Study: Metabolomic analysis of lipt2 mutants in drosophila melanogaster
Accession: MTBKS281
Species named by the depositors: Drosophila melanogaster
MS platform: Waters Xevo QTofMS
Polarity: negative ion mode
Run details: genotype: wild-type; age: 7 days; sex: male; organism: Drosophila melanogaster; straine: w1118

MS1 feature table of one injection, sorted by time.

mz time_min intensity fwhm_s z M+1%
61.990 16.91 1.0e1 10 - -
496.315 16.91 9.1e0 6 - -
883.410 16.91 8.1e0 6 - -
87.010 16.91 8.1e0 11 - -
989.674 16.91 7.1e0 6 - -
110.902 16.91 4.1e0 6 - -
753.546 16.93 3.1e1 4 - -
220.084 16.93 2.3e1 15 - -
132.869 16.93 1.9e1 6 - -
738.487 16.93 1.0e1 5 - -
87.049 16.93 5.1e0 7 - -
87.007 16.94 1.3e1 7 - -
74.943 16.94 1.2e1 4 - -
311.294 16.94 8.9e0 6 - -
150.891 16.94 8.1e0 6 - -
241.214 16.94 7.1e0 5 - -
132.874 16.95 1.9e1 9 - -
742.548 16.95 1.7e1 4 - -
867.647 16.95 1.3e1 5 - -
777.563 16.95 7.8e0 6 - -
962.738 16.95 7.1e0 4 - -
94.926 16.97 2.6e1 8 - -
96.965 16.97 1.4e1 6 - -
117.021 16.97 8.1e0 5 - -
92.929 16.98 3.1e1 10 - -
119.037 16.98 2.1e1 10 - -
227.203 16.98 1.7e1 6 - -
104.955 17.01 2.9e1 2 - -
99.008 17.01 9.9e0 4 - -
125.040 17.03 1.8e1 6 - -
104.033 17.04 1.1e1 7 - -
700.893 17.05 2.6e1 3 - -
144.975 17.05 2.0e1 3 - -
128.961 17.07 2.3e1 4 - -
382.968 17.08 1.8e1 4 - -
480.946 17.09 2.8e1 4 - -
285.998 17.10 8.1e0 5 - -
192.960 17.11 2.6e1 6 - -
700.915 17.11 1.6e1 3 - -
698.937 17.11 1.3e1 6 - -
116.929 17.11 1.2e1 6 - -
490.936 17.12 2.7e1 3 - -
428.958 17.12 1.8e1 4 - -
714.905 17.12 1.8e1 5 - -
505.937 17.12 1.5e1 5 - -
858.885 17.12 1.1e1 4 - -
160.977 17.12 8.0e0 5 - -
178.945 17.14 1.3e1 6 - -
601.970 17.14 6.1e0 4 - -
556.941 17.15 2.7e1 4 - -
457.000 17.15 2.7e1 5 - -
402.953 17.15 2.6e1 6 - -
544.919 17.15 1.9e1 4 - -
232.981 17.15 1.5e1 3 - -
206.975 17.15 1.2e1 6 - -
474.966 17.15 1.1e1 5 - -
302.958 17.15 3.0e0 4 - -
528.898 17.16 1.3e1 6 - -
400.951 17.17 3.2e1 4 - -
372.924 17.17 1.7e1 3 - -
229.956 17.18 8.1e0 6 - -
241.972 17.19 2.0e1 5 - -
404.946 17.21 1.5e1 5 - -
100.929 17.21 1.0e1 6 - -
116.970 17.24 6.1e0 16 - -
452.934 17.24 5.1e0 7 - -
207.934 17.25 9.1e0 5 - -
794.827 17.25 5.1e0 4 - -
126.955 17.26 3.1e1 9 - -
110.943 17.26 1.5e1 11 - -
160.917 17.28 3.0e1 17 - -
368.895 17.28 2.5e1 6 - -
196.981 17.28 1.7e1 4 - -
343.894 17.28 9.8e0 6 - -
112.942 17.28 8.1e0 8 - -
178.936 17.28 7.7e0 6 - -
214.936 17.29 2.8e1 13 - -
220.922 17.29 2.7e1 16 - -
229.949 17.29 1.6e1 10 - -
128.958 17.30 2.5e1 13 - -
410.904 17.30 1.7e1 6 - -
156.927 17.30 1.4e1 11 - -
656.856 17.30 6.5e0 6 - -
744.820 17.30 6.4e0 3 - -
128.955 17.31 2.8e1 16 - -
202.910 17.31 2.0e1 14 - -
229.955 17.31 2.0e1 6 - -
192.881 17.31 1.3e1 9 - -
482.925 17.31 1.2e1 6 - -
390.861 17.31 1.1e1 3 - -
158.921 17.32 3.2e1 18 - -
162.916 17.32 2.3e1 7 - -
154.937 17.32 1.7e1 6 - -
748.830 17.32 1.3e1 3 - -
127.000 17.33 2.5e1 5 - -
144.977 17.33 6.1e0 11 - -
308.961 17.35 1.1e1 4 - -
480.964 17.35 7.1e0 4 - -
198.923 17.36 9.1e0 11 - -
203.991 17.37 5.8e0 5 - -
172.947 17.38 2.4e1 8 - -
342.865 17.38 5.1e0 6 - -
208.901 17.39 3.0e0 4 - -
142.977 17.40 2.7e1 8 - -
338.939 17.40 1.3e1 4 - -
178.940 17.40 6.6e0 13 - -
436.912 17.42 7.1e0 6 - -
144.902 17.42 5.1e0 9 - -
220.919 17.43 2.7e1 6 - -
159.959 17.43 1.2e1 9 - -
132.869 17.44 2.5e1 22 - -
185.962 17.44 1.5e1 6 - -
138.868 17.44 6.1e0 6 - -
800.811 17.44 4.1e0 7 - -
181.070 17.45 2.7e1 11 - -
506.861 17.49 6.1e0 10 - -
170.833 17.49 6.1e0 20 - -
142.020 17.49 5.1e0 5 - -
202.030 17.49 2.0e0 9 - -
116.974 17.50 1.1e1 12 - -
400.966 17.51 5.1e0 7 - -
112.989 17.52 1.8e1 5 - -
748.828 17.52 3.0e0 5 - -
276.934 17.52 2.0e0 4 - -
134.949 17.53 6.1e0 4 - -
468.868 17.53 4.1e0 4 - -
220.924 17.54 2.3e1 7 - -
170.943 17.54 1.4e1 4 - -
192.886 17.54 1.2e1 4 - -
299.007 17.56 9.1e0 6 - -
89.025 17.56 7.0e0 10 - -
126.956 17.57 8.7e0 6 - -
92.925 17.57 3.0e0 8 - -
436.928 17.58 1.1e1 7 - -
370.916 17.58 7.1e0 6 - -
294.932 17.58 3.0e0 5 - -
230.950 17.59 1.5e1 6 - -
212.939 17.60 1.3e1 8 - -
192.881 17.60 1.1e1 4 - -
426.895 17.60 6.9e0 6 - -
232.974 17.61 1.4e1 6 - -
196.874 17.61 6.1e0 4 - -
182.068 17.61 4.1e0 6 - -
196.874 17.64 6.1e0 4 - -
206.905 17.65 4.1e0 3 - -
178.870 17.66 4.1e0 4 - -
208.930 17.67 5.1e0 11 - -
328.913 17.67 5.1e0 6 - -
116.931 17.68 1.1e1 6 - -
194.876 17.70 1.5e1 9 - -
132.947 17.70 1.4e1 8 - -
241.969 17.70 7.8e0 6 - -
299.005 17.70 5.1e0 3 - -
226.954 17.71 2.5e1 8 - -
184.963 17.71 2.0e1 4 - -
438.930 17.71 5.0e0 5 - -
116.971 17.72 1.2e1 12 - -
174.827 17.72 8.1e0 6 - -
118.932 17.72 7.8e0 8 - -
219.054 17.72 2.0e0 6 - -
220.925 17.73 1.9e1 6 - -
192.881 17.73 1.1e1 3 - -
185.963 17.73 5.1e0 5 - -
218.926 17.75 2.7e1 9 - -
120.930 17.75 3.0e0 3 - -
184.959 17.77 1.2e1 3 - -
136.864 17.77 9.1e0 6 - -
124.959 17.77 5.1e0 5 - -
238.996 17.78 8.1e0 7 - -
207.008 17.78 7.8e0 8 - -
162.912 17.78 6.1e0 5 - -
231.978 17.79 1.9e1 20 - -
158.992 17.79 1.6e1 6 - -
134.946 17.79 9.1e0 5 - -
119.035 17.79 7.1e0 18 - -
102.961 17.79 6.1e0 4 - -
128.004 17.79 5.7e0 11 - -
202.905 17.80 8.1e0 5 - -
198.874 17.80 5.1e0 6 - -
94.928 17.80 3.0e0 3 - -
292.975 17.80 2.0e0 4 - -
116.971 17.81 2.0e1 7 - -
112.984 17.81 1.6e1 13 - -
243.965 17.81 7.3e0 6 - -
92.924 17.81 2.0e0 6 - -
179.014 17.82 1.5e1 8 - -
114.054 17.82 3.0e0 8 - -
192.878 17.84 1.1e1 4 - -
108.898 17.84 7.7e0 9 - -
134.872 17.85 1.4e1 8 - -
192.959 17.85 9.8e0 4 - -
291.987 17.87 8.1e0 4 - -
412.961 17.88 5.1e0 4 - -
299.009 17.91 6.7e0 5 - -
102.956 17.91 6.1e0 5 - -
182.863 17.91 3.0e0 4 - -
165.000 17.92 1.0e1 12 - -
226.955 17.93 1.7e1 8 - -
142.018 17.93 9.4e0 10 - -
143.979 17.93 3.0e0 8 - -
194.880 17.94 1.3e1 5 - -
160.917 17.94 9.1e0 5 - -
110.901 17.94 8.9e0 4 - -
314.985 17.94 6.1e0 10 - -
108.902 17.95 9.1e0 10 - -
157.994 17.96 1.3e1 15 - -
328.898 17.96 4.1e0 7 - -
442.940 17.96 3.0e0 6 - -
471.978 17.96 2.0e0 6 - -
172.833 17.98 6.9e0 8 - -
182.964 18.00 2.1e1 13 - -
322.964 18.00 1.1e1 6 - -
173.974 18.00 7.0e0 3 - -
482.907 18.00 5.1e0 10 - -
772.924 18.00 2.0e0 7 - -
238.996 18.01 1.1e1 6 - -
189.959 18.01 1.0e1 6 - -
234.980 18.01 7.4e0 6 - -
267.953 18.01 4.1e0 7 - -
158.991 18.02 2.4e1 10 - -
223.025 18.02 1.5e1 6 - -
132.869 18.03 8.1e0 13 - -
110.896 18.05 5.1e0 12 - -
216.925 18.06 2.2e1 11 - -
220.918 18.06 1.5e1 10 - -
60.016 18.06 4.1e0 7 - -
118.929 18.07 1.5e1 7 - -
336.962 18.07 1.2e1 8 - -
184.962 18.07 1.1e1 6 - -
508.898 18.07 6.1e0 7 - -
105.021 18.07 3.0e0 5 - -
118.973 18.08 1.0e1 6 - -
172.828 18.08 6.1e0 5 - -
249.982 18.09 2.8e1 17 - -
89.024 18.09 9.3e0 18 - -
510.860 18.09 6.1e0 7 - -
188.974 18.10 5.1e0 8 - -
185.962 18.10 3.0e0 5 - -
231.985 18.12 1.9e1 7 - -
119.035 18.13 1.0e1 6 - -
610.794 18.13 2.0e0 5 - -
682.815 18.13 2.0e0 6 - -
238.995 18.14 1.7e1 8 - -
320.997 18.14 7.1e0 5 - -
291.992 18.15 1.5e1 7 - -
338.945 18.15 1.3e1 5 - -
322.964 18.15 1.1e1 6 - -
201.958 18.15 3.0e0 8 - -
244.965 18.17 2.2e1 6 - -
202.986 18.17 2.1e1 17 - -
164.998 18.17 5.1e0 6 - -
310.954 18.17 2.0e0 6 - -
226.948 18.21 1.1e1 7 - -
243.974 18.21 1.0e1 10 - -
142.023 18.21 9.1e0 9 - -
158.990 18.22 2.1e1 10 - -
216.930 18.22 1.6e1 5 - -
196.874 18.22 9.1e0 11 - -
312.924 18.22 5.1e0 7 - -
223.023 18.23 1.4e1 6 - -
102.958 18.23 7.1e0 7 - -
438.919 18.23 3.0e0 7 - -
290.992 18.23 2.0e0 7 - -
128.009 18.23 2.0e0 4 - -
518.923 18.24 5.1e0 7 - -
189.955 18.26 4.1e0 8 - -
162.994 18.26 3.0e0 4 - -
158.932 18.27 1.4e1 4 - -
225.924 18.28 5.1e0 6 - -
400.923 18.28 4.1e0 8 - -
434.956 18.28 4.1e0 6 - -
135.047 18.28 3.0e0 4 - -
114.058 18.29 4.1e0 9 - -
908.750 18.29 2.0e0 6 - -
216.926 18.30 2.3e1 6 - -
220.925 18.30 1.0e1 4 - -
299.004 18.30 6.1e0 6 - -
504.941 18.30 4.1e0 7 - -
94.928 18.30 4.1e0 8 - -
242.968 18.31 3.0e1 16 - -
218.920 18.31 1.4e1 6 - -
108.901 18.33 1.2e1 10 - -
110.902 18.33 1.1e1 4 - -
134.946 18.33 1.0e1 10 - -
306.981 18.33 6.1e0 6 - -
119.033 18.35 9.1e0 18 - -
92.930 18.35 7.5e0 4 - -
218.005 18.35 4.1e0 9 - -
592.839 18.35 3.0e0 3 - -
172.835 18.36 5.1e0 11 - -
158.988 18.37 2.0e1 17 - -
249.977 18.37 1.3e1 4 - -
224.978 18.37 6.1e0 6 - -
406.927 18.37 3.0e0 4 - -
222.918 18.37 3.0e0 6 - -
222.020 18.37 2.0e0 8 - -
110.897 18.38 7.6e0 8 - -
202.986 18.40 2.3e1 5 - -
102.954 18.40 6.1e0 5 - -
120.931 18.40 6.1e0 5 - -
217.963 18.41 6.1e0 6 - -
221.021 18.43 1.5e1 10 - -
128.962 18.43 1.5e1 6 - -
118.975 18.43 1.0e1 9 - -
238.989 18.43 9.1e0 4 - -
179.058 18.43 4.1e0 4 - -
156.107 18.43 2.0e0 7 - -
202.989 18.44 2.7e1 13 - -
244.964 18.44 1.3e1 9 - -
92.925 18.44 7.1e0 4 - -
506.898 18.44 3.0e0 6 - -
644.841 18.44 2.0e0 8 - -
220.917 18.45 1.0e1 6 - -
170.833 18.45 1.0e1 8 - -
196.875 18.45 8.1e0 8 - -
60.020 18.45 7.1e0 8 - -
125.040 18.48 4.1e0 9 - -
519.929 18.49 2.0e0 8 - -
158.992 18.51 1.6e1 17 - -
110.898 18.51 1.3e1 6 - -
306.841 18.51 2.0e0 6 - -
157.996 18.52 1.0e1 7 - -
112.982 18.54 1.1e1 6 - -
190.862 18.54 7.1e0 8 - -
72.946 18.54 6.1e0 6 - -
312.939 18.54 5.1e0 7 - -
267.946 18.55 5.1e0 6 - -
230.949 18.55 4.1e0 6 - -
128.960 18.56 1.4e1 15 - -
186.957 18.56 6.1e0 7 - -
204.906 18.56 6.1e0 6 - -
306.978 18.56 4.1e0 6 - -
116.973 18.57 2.6e1 29 - -
192.960 18.57 1.3e1 13 - -
118.971 18.57 1.1e1 9 - -
254.970 18.57 8.1e0 6 - -
94.926 18.57 6.1e0 13 - -
222.919 18.57 3.0e0 4 - -
142.022 18.58 1.1e1 15 - -
190.865 18.58 7.0e0 6 - -
144.977 18.58 6.1e0 4 - -
112.987 18.59 1.5e1 4 - -
291.995 18.59 1.0e1 11 - -
112.896 18.59 6.1e0 9 - -
120.928 18.59 6.1e0 12 - -
231.975 18.61 1.4e1 9 - -
94.930 18.63 9.1e0 5 - -
72.943 18.63 5.1e0 6 - -
116.973 18.64 2.7e1 31 - -
170.841 18.65 8.2e0 6 - -
72.946 18.65 8.1e0 6 - -
198.872 18.65 4.1e0 5 - -
60.021 18.65 3.0e0 5 - -
231.980 18.68 9.7e0 5 - -
218.926 18.69 1.6e1 8 1 13
244.961 18.70 1.4e1 6 - -
168.836 18.70 8.6e0 5 - -
144.974 18.70 6.1e0 5 - -
256.772 18.70 2.0e0 4 - -
216.927 18.71 2.2e1 20 - -
186.887 18.71 6.1e0 5 - -
218.003 18.71 5.6e0 11 - -
221.859 18.71 2.0e0 5 - -
284.999 18.72 2.0e0 7 - -
134.946 18.73 1.7e1 6 - -
192.881 18.75 1.6e1 10 - -
219.047 18.75 8.1e0 6 - -
235.967 18.75 3.0e0 7 - -
188.886 18.76 3.0e0 5 - -
96.919 18.78 4.1e0 6 - -
203.881 18.79 2.0e0 6 - -
157.996 18.80 6.1e0 4 - -
183.893 18.80 5.1e0 7 - -
267.943 18.82 6.1e0 5 - -
349.853 18.82 2.0e0 7 - -
94.926 18.83 1.7e1 4 - -
218.921 18.83 1.3e1 15 - -
146.870 18.83 3.0e0 6 - -
196.876 18.84 1.1e1 5 - -
119.034 18.84 9.1e0 4 - -
181.072 18.85 2.9e1 6 - -
102.956 18.85 8.1e0 12 - -
104.952 18.85 4.1e0 5 - -
112.991 18.87 1.0e1 5 - -
380.797 18.87 3.0e0 5 - -
118.970 18.89 1.1e1 8 - -
220.926 18.89 1.1e1 3 - -
160.840 18.89 8.1e0 4 - -
182.837 18.89 7.1e0 6 - -
114.939 18.89 4.1e0 8 - -
221.854 18.90 6.1e0 5 - -
772.704 18.90 2.0e0 4 - -
162.840 18.91 7.7e0 10 - -
223.023 18.91 7.1e0 8 - -
316.728 18.91 5.1e0 5 - -
142.021 18.92 6.1e0 9 - -
260.769 18.92 5.1e0 5 - -
181.073 18.93 2.4e1 10 - -
194.960 18.93 7.4e0 10 - -
127.004 18.94 2.7e1 8 - -
